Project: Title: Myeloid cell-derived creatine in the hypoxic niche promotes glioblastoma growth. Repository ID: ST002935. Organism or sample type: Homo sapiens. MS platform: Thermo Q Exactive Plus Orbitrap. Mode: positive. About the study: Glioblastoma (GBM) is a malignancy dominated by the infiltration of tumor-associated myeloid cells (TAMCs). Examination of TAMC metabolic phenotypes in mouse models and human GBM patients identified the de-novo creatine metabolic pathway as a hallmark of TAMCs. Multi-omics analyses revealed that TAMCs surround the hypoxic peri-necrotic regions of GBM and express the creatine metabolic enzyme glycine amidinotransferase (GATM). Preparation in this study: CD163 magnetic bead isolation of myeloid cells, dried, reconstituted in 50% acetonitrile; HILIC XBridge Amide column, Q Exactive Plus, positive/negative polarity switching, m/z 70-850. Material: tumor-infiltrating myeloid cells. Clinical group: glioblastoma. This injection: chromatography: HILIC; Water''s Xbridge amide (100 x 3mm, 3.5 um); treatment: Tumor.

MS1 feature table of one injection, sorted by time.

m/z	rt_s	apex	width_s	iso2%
87.0553	768	1.6e4	26	-
106.9715	768	1.5e4	10	-
105.0739	768	1.2e4	14	-
428.0365	770	3.8e5	18	-
207.0810	770	5.0e4	26	-
450.0184	770	4.4e4	12	-
447.3464	770	2.5e4	140	-
465.9921	770	2.0e4	12	-
160.1162	770	1.9e4	50	-
153.0656	770	1.8e4	22	-
175.1077	770	1.7e4	26	-
138.0661	770	1.4e4	14	-
139.0180	770	1.3e4	16	-
83.0629	774	5.3e4	54	-
340.0805	774	4.1e4	10	-
96.0637	774	4.0e4	114	-
341.9598	774	3.6e4	134	-
222.1125	774	1.8e4	38	-
379.9157	776	9.1e4	74	-
395.8903	776	5.4e4	94	-
263.0874	776	4.7e4	12	-
91.0947	776	2.5e4	200	-
137.0589	776	2.1e4	44	-
400.3052	776	1.8e4	38	-
154.0974	776	1.5e4	16	-
147.9981	776	1.5e4	20	-
721.5049	776	1.5e4	34	-
263.0278	778	3.8e5	132	-
203.0066	778	1.0e5	138	20
370.8496	778	2.8e4	68	-
572.7972	778	2.0e4	26	-
247.0939	778	1.8e4	28	-
381.9128	778	1.6e4	12	-
196.1260	778	1.6e4	28	-
494.8087	778	1.2e4	18	-
458.8470	780	3.8e4	68	-
322.9653	780	3.7e4	68	-
223.0021	780	2.8e4	144	-
221.0172	782	3.6e4	86	-
564.3581	782	2.0e4	18	-
139.1229	782	2.0e4	50	-
134.0713	782	1.8e4	34	-
536.8565	782	1.8e4	26	-
278.8808	784	1.3e5	168	-
249.0718	784	1.0e5	10	-
199.9485	784	7.2e4	110	-
265.0254	784	6.8e4	86	-
285.0097	784	3.0e4	46	-
392.8315	784	3.0e4	80	-
233.0786	784	2.0e4	44	-
161.9927	784	1.5e4	38	-
112.0869	784	1.4e4	28	-
438.8786	786	2.8e4	58	-
414.8133	786	2.7e4	76	-
528.8388	786	1.7e4	18	-
306.2637	786	1.6e4	14	-
201.0263	786	1.5e4	20	-
243.9832	788	7.1e4	194	-
259.9566	788	5.5e4	261	-
474.8197	788	5.0e4	42	-
94.0451	788	2.3e4	28	-
558.8379	788	1.8e4	12	-
277.9673	788	1.8e4	28	-
276.2170	788	1.7e4	16	-
144.0478	788	1.4e4	46	-
478.8349	790	2.7e4	46	-
254.1600	790	2.3e4	52	-
142.0264	792	4.0e5	8	-
223.0748	792	1.6e5	12	-
106.9715	792	1.7e4	22	-
310.8285	792	1.6e4	34	-
118.0773	792	1.6e4	12	-
80.0369	792	1.6e4	8	-
118.1226	792	1.5e4	14	-
284.9596	792	1.4e4	18	-
281.9390	794	3.0e4	46	-
291.1300	794	2.7e4	8	-
82.0417	794	2.5e4	132	-
225.0891	794	2.3e4	60	-
397.8873	794	1.7e4	14	-
278.0636	796	7.7e4	14	-
405.0089	796	6.6e4	14	-
264.0292	796	5.2e4	98	-
223.9988	796	3.2e4	152	-
283.0189	796	2.6e4	8	-
512.7908	796	2.2e4	64	-
337.1427	796	2.2e4	60	-
132.0849	796	2.0e4	50	-
182.0812	796	1.3e4	28	-
206.0826	796	1.3e4	20	-
422.0359	798	3.6e5	14	-
426.9912	798	6.5e4	12	-
606.1404	798	5.9e4	12	-
604.1386	798	5.1e4	12	-
605.1408	798	5.1e4	8	-
244.0333	798	5.0e4	134	-
608.1433	798	4.4e4	14	-
603.1386	798	3.9e4	8	-
398.8392	798	3.4e4	76	-
476.8191	798	1.8e4	36	-
294.8546	800	8.0e4	217	-
442.9651	800	3.0e4	14	-
139.0179	800	1.8e4	22	-
208.0249	800	1.7e4	32	-
115.0946	800	1.5e4	34	-
276.1553	802	1.6e5	10	-
401.8973	802	2.0e4	42	-
261.9549	802	2.0e4	28	-
247.0040	802	1.6e4	26	-
89.0708	807	3.1e4	46	-
248.1857	807	1.9e4	48	-
170.0810	807	1.7e4	38	-
214.1801	807	1.3e4	26	-
458.3468	807	1.1e4	26	-
496.8025	809	2.2e4	44	-
149.0709	809	2.1e4	62	-
204.1342	809	2.1e4	8	-
145.1335	809	1.8e4	60	-
146.9803	809	1.4e4	28	-
133.1335	810	7.1e4	36	-
67.0292	810	2.4e4	82	-
278.9514	810	1.7e4	20	-
86.0712	813	2.3e4	112	-
151.1230	813	1.9e4	32	-
156.0419	815	2.3e4	56	-
207.1128	815	2.1e4	26	-
133.0761	815	1.7e4	82	-
598.0679	817	5.4e4	8	-
344.0852	817	4.4e4	16	-
181.9802	817	2.2e4	22	-
132.0769	817	2.0e4	22	-
112.0757	817	1.7e4	48	-
318.9767	817	1.4e4	12	-
304.2483	817	1.2e4	30	-
344.0587	819	1.7e5	10	-
360.0327	819	1.0e5	8	-
339.1032	819	6.3e4	8	-
315.9147	819	2.3e4	44	-
98.0600	819	2.2e4	120	-
265.2122	819	2.1e4	34	-
143.0235	819	1.9e4	32	-
134.0713	819	1.8e4	26	-
181.0326	819	1.4e4	18	-
80.9479	821	7.5e4	50	-
400.9758	821	3.1e4	40	-
301.1869	821	2.3e4	152	-
276.2169	821	2.0e4	70	-
139.1229	821	1.8e4	22	-
230.1500	821	1.5e4	18	-
126.0762	821	1.4e4	26	-
203.1503	823	1.6e5	20	-
179.9822	823	1.6e5	40	-
265.0435	823	4.6e4	42	-
302.9991	823	3.0e4	22	-
261.9854	823	2.9e4	36	-
146.0270	823	2.6e4	86	-
142.0311	823	2.5e4	32	-
495.8953	823	2.2e4	28	-
438.8789	823	1.8e4	10	-
230.1751	823	1.8e4	48	-
164.0082	825	2.5e5	40	-
628.3471	825	9.9e4	10	-
299.9410	825	7.3e4	38	-
283.9671	825	5.6e4	34	-
381.9435	825	2.6e4	28	-
215.1577	825	1.9e4	14	-
144.0478	825	1.7e4	66	-
283.0454	827	9.0e4	26	-
201.9641	827	6.5e4	38	-
389.1317	827	3.8e4	10	-
457.9260	827	2.6e4	40	-
283.1750	827	2.3e4	70	-
437.0429	827	1.8e4	40	-
208.0815	827	1.5e4	14	-
304.0041	827	1.4e4	12	-
205.0348	829	1.3e5	40	-
207.0808	829	5.0e4	14	-
142.0207	829	4.2e4	34	-
185.9902	829	3.4e4	38	-
142.0218	829	3.2e4	20	-
183.0530	829	2.5e4	24	-
321.9227	829	2.3e4	48	-
196.1179	829	2.0e4	34	-
79.0416	829	2.0e4	36	-
137.0589	829	1.7e4	50	-
284.0379	829	1.7e4	18	-
201.0264	831	1.9e4	50	-
189.1232	831	1.7e4	66	-
404.0251	833	6.3e4	28	-
305.0272	833	3.4e4	32	-
284.9597	833	2.7e4	84	-
132.0768	833	2.3e4	14	-
126.0215	833	1.8e4	38	-
313.8902	833	1.6e4	48	-
301.2595	833	1.4e4	18	-
427.0953	835	5.9e4	10	-
217.9380	835	2.0e4	38	-
204.0867	835	1.6e4	18	-
127.1230	835	1.5e4	38	-
143.1179	835	1.4e4	14	-
